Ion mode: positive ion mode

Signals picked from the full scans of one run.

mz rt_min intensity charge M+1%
337.100 5.78 8.4e3 - -
242.282 5.78 8.0e3 1 21
245.615 5.78 4.6e3 - -
474.255 5.78 3.9e3 1 32
434.259 5.78 3.1e3 - -
311.256 5.78 2.9e3 - -
112.977 5.79 1.6e4 - -
606.558 5.79 3.0e3 - -
257.975 5.79 2.8e3 - -
234.037 5.80 2.6e3 - -
104.106 5.80 1.6e4 - -
266.638 5.80 1.5e4 2 28
516.306 5.80 5.7e3 1 29
385.340 5.80 3.7e3 - -
578.282 5.80 3.0e3 - -
125.084 5.81 4.1e3 - -
177.955 5.81 3.8e3 - -
478.294 5.81 3.3e3 - -
258.278 5.81 1.3e4 - -
337.103 5.81 7.3e3 1 24
304.298 5.82 1.5e4 1 23
782.562 5.82 3.7e3 - -
126.989 5.83 4.8e3 - -
255.193 5.83 1.4e4 - -
236.999 5.83 5.0e3 - -
255.945 5.84 1.1e4 - -
218.148 5.84 4.5e3 - -
277.236 5.84 4.1e3 - -
322.291 5.84 3.2e3 - -
273.951 5.84 2.7e3 - -
256.299 5.85 6.6e3 - -
366.318 5.85 2.6e3 - -
282.907 5.85 4.2e3 - -
321.262 5.86 1.1e4 - -
325.197 5.86 4.1e3 - -
527.131 5.86 1.2e4 - -
284.295 5.86 6.9e3 1 22
605.549 5.86 6.5e3 - -
229.139 5.87 3.8e3 - -
415.351 5.88 1.1e4 1 27
478.292 5.88 7.8e3 1 26
603.532 5.88 4.7e3 - -
337.272 5.88 4.3e3 1 33
370.360 5.88 3.2e3 - -
355.207 5.88 3.0e3 - -
177.955 5.88 3.9e3 - -
414.757 5.88 2.5e3 - -
361.272 5.89 4.6e3 - -
502.293 5.90 1.2e4 1 27
761.593 5.90 3.2e3 1 28
542.320 5.90 3.1e3 1 32
200.200 5.90 2.7e3 - -
296.290 5.90 2.7e3 - -
234.040 5.90 2.6e3 - -
279.647 5.91 7.8e3 - -
126.994 5.91 4.5e3 - -
437.189 5.91 3.3e3 - -
703.578 5.91 3.1e3 - -
291.646 5.92 3.4e3 - -
790.560 5.92 3.4e3 - -
442.352 5.92 1.0e4 1 25
544.339 5.92 9.8e3 1 30
291.196 5.93 6.3e3 - -
282.903 5.93 4.4e3 - -
126.990 5.93 4.6e3 - -
759.563 5.94 2.7e3 - -
411.357 5.94 3.8e3 - -
255.942 5.95 1.2e4 - -
790.557 5.95 3.4e3 1 48
255.945 5.95 1.1e4 - -
482.322 5.96 1.6e4 1 26
260.638 5.96 4.0e3 - -
370.359 5.96 2.7e3 - -
526.291 5.97 1.5e4 1 28
236.999 5.97 4.4e3 - -
301.074 5.97 4.1e3 - -
759.579 5.98 2.6e3 - -
568.338 5.99 1.2e4 1 30
303.647 5.99 4.2e3 - -
457.399 5.99 9.3e3 1 27
270.622 5.99 6.1e3 - -
460.280 5.99 5.7e3 - -
314.304 5.99 5.5e3 1 25
337.273 5.99 5.4e3 - -
504.306 5.99 4.3e3 - -
473.196 6.00 1.1e4 - -
500.273 6.00 8.0e3 1 27
516.239 6.00 7.7e3 1 25
497.196 6.00 6.8e3 1 25
524.273 6.00 6.8e3 - -
540.238 6.00 5.4e3 1 22
484.285 6.00 3.2e3 - -
659.248 6.01 3.2e3 1 38
188.917 6.01 1.1e4 - -
231.909 6.01 1.1e4 - -
318.873 6.01 9.4e3 - -
319.194 6.01 7.7e3 - -
558.289 6.01 5.8e3 - -
100.111 6.01 5.5e3 - -
212.072 6.01 2.7e3 - -
758.568 6.02 6.0e3 - -
603.288 6.02 5.1e3 - -
167.548 6.02 3.8e3 - -
313.632 6.02 3.0e3 2 53
643.277 6.02 2.9e3 - -
604.293 6.02 1.4e4 1 28
520.575 6.02 1.2e4 - -
255.942 6.02 1.1e4 - -
321.624 6.02 7.8e3 2 39
566.324 6.02 7.5e3 - -
271.656 6.02 6.8e3 2 44
621.284 6.02 4.4e3 1 31
437.378 6.02 3.2e3 - -
628.293 6.03 3.4e3 - -
255.010 6.03 2.9e3 - -
327.076 6.03 4.8e3 1 24
436.282 6.04 4.4e3 - -
472.343 6.04 2.8e3 1 32
703.572 6.05 4.0e3 1 44
399.773 6.06 3.4e3 1 21
605.549 6.07 6.6e3 - -
218.148 6.07 4.4e3 - -
289.153 6.07 3.2e3 - -
330.337 6.07 1.2e4 1 21
256.954 6.07 3.8e3 - -
61.008 6.08 7.8e3 - -
761.585 6.08 3.9e3 - -
278.027 6.08 2.6e3 - -
386.324 6.09 8.5e3 1 25
290.945 6.09 3.2e3 - -
255.945 6.10 1.1e4 - -
125.086 6.10 4.7e3 - -
234.040 6.10 3.4e3 - -
466.291 6.11 5.3e3 1 24
266.247 6.11 2.9e3 - -
235.169 6.12 8.8e3 - -
279.647 6.12 3.4e3 - -
603.531 6.12 4.5e3 - -
298.343 6.12 3.1e3 - -
508.340 6.13 8.3e3 1 27
528.306 6.13 5.2e3 1 28
229.139 6.13 4.1e3 - -
231.904 6.14 6.0e3 - -
125.082 6.14 4.3e3 - -
449.198 6.14 3.0e3 - -
606.550 6.14 2.9e3 - -
492.243 6.14 3.7e3 - -
365.132 6.14 2.7e3 1 30
340.320 6.15 7.9e3 - -
246.623 6.15 6.6e3 2 29
476.271 6.15 4.6e3 - -
492.234 6.15 3.7e3 - -
341.316 6.15 2.8e3 - -
279.233 6.15 4.6e3 - -
234.037 6.15 3.1e3 - -
783.572 6.15 2.8e3 - -
462.294 6.16 8.6e3 - -
570.353 6.16 3.5e3 1 39
462.298 6.16 8.7e3 - -
276.650 6.16 4.9e3 - -
240.099 6.16 4.8e3 - -
268.660 6.16 3.7e3 - -
580.292 6.17 1.4e4 1 32
496.567 6.17 1.0e4 - -
309.621 6.17 9.3e3 2 33
760.582 6.17 9.0e3 - -
229.139 6.17 3.9e3 - -
336.221 6.17 3.5e3 - -
301.632 6.17 3.4e3 2 53
564.314 6.17 2.6e3 1 46
478.323 6.17 5.8e3 - -
597.281 6.17 5.5e3 1 33
703.578 6.18 4.6e3 - -
168.024 6.18 3.2e3 - -
664.458 6.18 3.1e3 - -
255.010 6.18 2.7e3 - -
147.034 6.19 3.9e3 - -
234.040 6.20 3.6e3 - -
232.927 6.20 6.6e3 - -
231.907 6.20 5.6e3 - -
125.085 6.20 5.0e3 - -
255.942 6.21 1.1e4 - -
332.330 6.21 5.1e3 1 26
412.343 6.21 3.5e3 - -
606.555 6.21 3.3e3 - -
783.565 6.21 2.9e3 - -
437.190 6.22 3.0e3 - -
255.945 6.22 1.0e4 - -
413.273 6.22 2.6e3 - -
182.959 6.22 2.5e3 - -
236.999 6.23 4.5e3 - -
398.323 6.23 8.8e3 - -
761.585 6.23 4.5e3 - -
255.010 6.23 2.7e3 - -
504.310 6.24 7.1e3 1 31
398.761 6.24 3.0e3 - -
218.148 6.25 3.6e3 - -
801.497 6.25 3.1e3 - -
796.542 6.25 1.1e4 1 40
217.104 6.25 4.3e3 - -
399.769 6.25 4.0e3 - -
546.355 6.26 1.8e4 1 25
703.570 6.26 5.0e3 - -
757.468 6.26 1.3e4 - -
292.656 6.26 5.7e3 2 32
547.353 6.26 4.6e3 - -
390.334 6.26 3.5e3 - -
316.229 6.26 3.1e3 - -
151.096 6.27 5.2e3 - -
759.569 6.27 3.3e3 - -
291.252 6.27 1.7e4 1 17
336.308 6.27 1.4e4 1 20
538.244 6.27 6.0e3 1 43
555.236 6.27 4.3e3 - -
329.205 6.27 4.2e3 - -
265.596 6.27 3.3e3 - -
560.226 6.27 3.0e3 - -
600.349 6.27 2.7e3 1 39
255.628 6.28 1.1e4 - -
490.223 6.28 6.6e3 1 34
288.600 6.28 4.4e3 - -
691.467 6.28 4.2e3 - -
433.228 6.28 4.0e3 1 24
472.212 6.28 3.6e3 - -
375.203 6.28 3.2e3 - -
729.417 6.28 3.1e3 1 44
467.206 6.28 2.7e3 - -
568.335 6.28 2.6e3 - -
366.140 6.28 2.6e3 - -
358.262 6.28 6.8e3 - -
380.334 6.28 6.0e3 1 26
473.267 6.28 5.5e3 2 53
282.277 6.28 4.8e3 - -
736.514 6.28 3.1e3 1 54
790.553 6.28 2.6e3 - -
450.356 6.29 7.9e3 1 28
784.581 6.29 4.2e3 - -
780.548 6.29 3.5e3 1 44
366.336 6.29 1.3e4 1 26
259.147 6.29 5.0e3 - -
692.487 6.29 4.6e3 1 42
486.301 6.29 4.5e3 2 70
664.726 6.29 4.3e3 - -
343.194 6.29 4.0e3 2 42
505.275 6.29 3.4e3 2 56
647.435 6.30 7.8e3 - -
513.264 6.30 6.3e3 2 48
987.570 6.30 4.6e3 1 56
576.284 6.30 3.1e3 - -
148.532 6.30 2.8e3 - -
412.776 6.30 2.7e3 - -
301.634 6.31 1.6e4 2 37
269.643 6.31 9.0e3 - -
177.955 6.31 8.9e3 - -
524.299 6.31 7.2e3 1 39
762.975 6.31 6.8e3 2 91
604.298 6.31 5.3e3 - -
685.392 6.31 5.1e3 1 39
482.741 6.31 4.4e3 - -
351.201 6.31 4.0e3 3 52
317.607 6.31 3.1e3 - -
260.658 6.31 2.6e3 - -
497.970 6.31 1.7e4 - -
564.314 6.31 1.5e4 1 32
526.301 6.31 1.5e4 2 62
280.174 6.31 1.4e4 - -
184.072 6.31 1.4e4 - -
356.529 6.31 1.0e4 3 52
289.177 6.31 9.4e3 2 48
177.957 6.31 9.2e3 - -
269.647 6.31 8.4e3 - -
991.667 6.31 7.6e3 - -
518.732 6.31 7.3e3 - -
586.305 6.31 6.8e3 1 30
648.459 6.31 6.8e3 1 36
258.640 6.31 6.8e3 - -
267.943 6.31 6.6e3 - -
602.273 6.31 6.5e3 - -
374.188 6.31 5.9e3 - -
619.264 6.31 4.9e3 - -
297.146 6.31 4.7e3 - -
765.979 6.31 4.1e3 2 99
784.589 6.31 4.0e3 - -
534.791 6.31 3.8e3 - -
527.300 6.31 3.3e3 - -
327.123 6.31 3.1e3 - -
159.946 6.31 3.0e3 - -
342.336 6.31 2.7e3 - -
681.228 6.31 2.6e3 - -
507.314 6.32 1.5e4 2 68
259.634 6.32 1.1e4 - -
620.690 6.32 9.0e3 - -
557.799 6.32 6.4e3 2 49
641.366 6.32 6.4e3 1 48
618.246 6.32 6.3e3 - -
665.258 6.32 4.9e3 1 34
565.790 6.32 4.0e3 - -
240.099 6.32 3.7e3 - -
570.263 6.32 3.2e3 - -
296.621 6.32 3.1e3 - -
317.612 6.32 3.0e3 - -
319.607 6.32 2.8e3 - -
140.543 6.32 2.6e3 - -
603.409 6.32 1.1e4 - -
475.214 6.32 9.3e3 - -
502.289 6.32 8.8e3 1 33
318.117 6.32 8.5e3 - -
318.615 6.32 7.9e3 - -
277.665 6.32 6.7e3 2 33
703.579 6.32 5.4e3 - -
664.245 6.32 4.0e3 - -
595.263 6.32 3.6e3 - -
759.577 6.32 3.3e3 - -
304.605 6.32 3.1e3 - -
326.111 6.32 2.6e3 2 43
277.154 6.33 1.2e4 - -
321.180 6.33 4.9e3 2 39
528.318 6.33 4.5e3 2 49
544.336 6.33 1.3e4 1 24
604.438 6.33 1.1e4 - -
761.591 6.33 4.4e3 - -
559.384 6.34 1.7e4 - -
576.655 6.34 1.3e4 - -
435.306 6.34 6.4e3 2 62
424.341 6.34 5.4e3 1 31
555.294 6.34 2.7e3 - -
299.167 6.34 6.2e3 2 24
82.014 6.34 5.0e3 - -
560.412 6.35 1.5e4 1 29
422.325 6.35 1.5e4 1 26
365.135 6.35 1.4e4 1 23
553.311 6.35 9.3e3 1 29
400.704 6.35 1.6e4 - -
532.619 6.35 1.1e4 - -
341.269 6.35 3.8e3 - -
400.812 6.35 3.7e3 - -
168.023 6.36 2.9e3 - -
399.251 6.36 1.6e4 - -
437.198 6.36 5.5e3 - -
488.583 6.36 5.4e3 - -
546.359 6.36 3.1e3 - -
218.151 6.36 2.9e3 - -
366.337 6.36 2.7e3 - -
184.002 6.37 9.9e3 - -
509.287 6.37 7.5e3 1 26
405.467 6.37 6.4e3 - -
363.243 6.37 3.9e3 - -
465.260 6.37 6.3e3 1 24
271.154 6.38 9.6e3 1 17
315.179 6.38 4.9e3 - -
377.210 6.38 4.0e3 - -
759.577 6.38 3.6e3 - -
449.505 6.38 3.2e3 - -
121.063 6.38 3.0e3 - -
606.550 6.38 2.8e3 - -
384.307 6.38 9.6e3 1 24
356.278 6.38 6.3e3 - -
165.047 6.38 3.8e3 - -
227.124 6.38 3.3e3 - -
531.266 6.39 2.6e3 - -
438.294 6.39 5.0e3 - -
337.272 6.39 4.3e3 1 26
547.233 6.40 3.4e3 - -
256.954 6.40 2.9e3 - -
354.283 6.40 2.7e3 - -
217.104 6.40 4.0e3 - -
290.946 6.40 2.6e3 - -
470.379 6.41 4.3e3 - -
470.384 6.42 5.0e3 - -
603.529 6.42 3.6e3 - -
627.536 6.42 4.9e3 - -
284.330 6.43 1.6e4 1 20
371.266 6.43 4.9e3 - -
236.999 6.43 4.3e3 - -
587.158 6.43 3.3e3 - -
603.234 6.43 3.2e3 - -
310.101 6.43 2.7e3 - -
278.604 6.44 8.8e3 - -
536.227 6.44 8.1e3 - -
301.607 6.44 7.3e3 2 32
268.633 6.44 6.0e3 - -
581.251 6.44 5.2e3 1 30
605.545 6.44 5.2e3 - -
586.244 6.44 4.9e3 - -
287.607 6.44 4.5e3 - -
341.302 6.44 3.5e3 - -
587.163 6.44 3.3e3 - -
648.210 6.44 2.6e3 1 59
251.642 6.44 1.5e4 2 39
498.231 6.44 1.3e4 - -
457.203 6.44 1.2e4 - -
459.245 6.44 1.1e4 - -
308.293 6.44 9.6e3 1 21
480.817 6.44 6.6e3 - -
627.528 6.44 4.4e3 - -
564.260 6.44 3.3e3 - -
548.276 6.44 3.2e3 - -
538.223 6.44 3.1e3 - -
516.231 6.44 3.0e3 - -
293.621 6.44 2.7e3 - -
